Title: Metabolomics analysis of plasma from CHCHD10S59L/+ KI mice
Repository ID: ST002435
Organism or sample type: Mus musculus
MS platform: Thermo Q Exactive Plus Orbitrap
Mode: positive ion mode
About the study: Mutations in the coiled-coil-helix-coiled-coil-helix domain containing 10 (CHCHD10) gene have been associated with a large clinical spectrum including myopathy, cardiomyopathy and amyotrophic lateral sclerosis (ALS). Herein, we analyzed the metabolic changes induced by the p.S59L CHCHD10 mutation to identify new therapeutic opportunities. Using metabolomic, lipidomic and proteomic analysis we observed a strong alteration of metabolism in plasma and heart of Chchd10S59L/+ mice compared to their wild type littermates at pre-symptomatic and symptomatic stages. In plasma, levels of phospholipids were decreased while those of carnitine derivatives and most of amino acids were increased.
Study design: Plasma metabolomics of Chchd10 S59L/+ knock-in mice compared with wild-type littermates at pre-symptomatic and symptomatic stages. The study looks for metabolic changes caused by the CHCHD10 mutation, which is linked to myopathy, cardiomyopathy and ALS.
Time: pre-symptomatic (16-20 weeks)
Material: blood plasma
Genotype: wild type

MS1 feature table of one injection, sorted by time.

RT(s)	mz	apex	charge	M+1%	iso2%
71	145.065	3.6e5	-	-	-
71	238.144	1.5e6	-	-	-
71	103.055	1.1e6	-	-	-
71	213.149	1.0e6	-	-	-
71	85.065	1.0e6	-	-	-
71	624.501	9.6e5	-	-	-
71	221.118	9.2e5	-	-	-
71	450.431	7.9e5	-	-	-
71	394.405	7.5e5	-	-	-
71	203.107	7.3e5	-	-	-
71	187.097	7.1e5	-	-	-
71	329.252	6.0e5	-	-	-
71	517.281	5.8e5	-	-	-
71	323.259	5.7e5	-	-	-
71	464.448	5.1e5	-	-	-
71	221.154	4.4e5	-	-	-
71	257.191	4.2e5	-	-	-
71	97.029	3.9e5	-	-	-
71	116.053	1.5e6	-	-	-
71	280.236	1.4e6	-	-	-
71	183.138	1.1e6	-	-	-
71	177.128	1.0e6	-	-	-
71	206.154	7.1e5	-	-	-
71	509.505	6.7e5	-	-	-
71	251.238	6.1e5	-	-	-
71	201.164	6.0e5	-	-	-
71	157.123	5.6e5	-	-	-
71	392.390	5.3e5	-	-	-
71	207.175	4.4e5	-	-	-
72	251.201	8.3e5	-	-	-
72	247.133	6.5e5	-	-	-
72	269.212	6.0e5	-	-	-
72	344.244	5.7e5	-	-	-
72	400.330	5.6e5	-	-	-
72	652.495	5.6e5	-	-	-
72	167.107	4.9e5	-	-	-
72	131.086	1.8e6	-	-	-
72	69.070	1.7e6	-	-	-
72	421.318	1.6e6	-	-	-
72	227.165	7.4e5	-	-	-
72	224.165	7.4e5	-	-	-
72	440.411	5.4e5	-	-	-
72	207.058	4.9e5	-	-	-
72	192.069	4.7e5	-	-	-
72	237.185	4.7e5	-	-	-
72	408.385	1.8e6	-	-	-
72	214.181	1.7e6	-	-	-
72	454.390	1.5e6	-	-	-
72	67.055	1.5e6	-	-	-
72	523.247	1.3e6	-	-	-
72	254.212	9.2e5	-	-	-
72	303.305	9.0e5	-	-	-
72	396.348	8.2e5	-	-	-
72	420.385	5.2e5	-	-	-
72	396.385	4.9e5	-	-	-
72	415.358	1.3e6	-	-	-
72	326.342	1.3e6	-	-	-
72	207.138	1.1e6	-	-	-
72	245.175	7.8e5	-	-	-
72	399.194	7.5e5	-	-	-
72	242.176	7.5e5	-	-	-
72	325.202	6.3e5	-	-	-
72	408.310	5.4e5	-	-	-
73	238.100	2.0e6	-	-	-
73	200.165	1.6e6	-	-	-
73	438.396	1.1e6	-	-	-
73	368.353	1.1e6	-	-	-
73	548.541	8.6e5	-	-	-
73	546.525	7.3e5	-	-	-
73	436.379	6.3e5	-	-	-
73	516.296	1.3e6	-	-	-
73	617.599	9.4e5	-	-	-
73	414.216	9.1e5	-	-	-
73	378.338	8.1e5	-	-	-
73	374.304	2.1e6	-	-	-
73	249.170	1.1e6	-	-	-
73	452.375	1.1e6	-	-	-
73	282.654	1.1e6	-	-	-
73	205.196	1.0e6	-	-	-
73	382.369	7.5e5	-	-	-
73	174.136	6.5e5	-	-	-
73	71.050	5.3e5	-	-	-
73	334.311	2.0e6	-	-	-
73	319.300	1.9e6	-	-	-
73	593.599	1.5e6	-	-	-
73	416.216	1.3e6	-	-	-
73	281.904	1.1e6	-	-	-
73	377.200	1.0e6	-	-	-
73	72.044	1.0e6	-	-	-
74	309.207	1.9e6	-	-	-
74	59.037	1.9e6	-	-	-
74	86.061	1.8e6	-	-	-
74	417.337	1.4e6	-	-	-
74	591.584	1.1e6	-	-	-
74	425.383	8.3e5	-	-	-
74	195.175	7.6e5	-	-	-
74	85.102	6.5e5	-	-	-
74	348.291	1.7e6	-	-	-
74	325.322	1.3e6	-	-	-
74	356.317	1.1e6	-	-	-
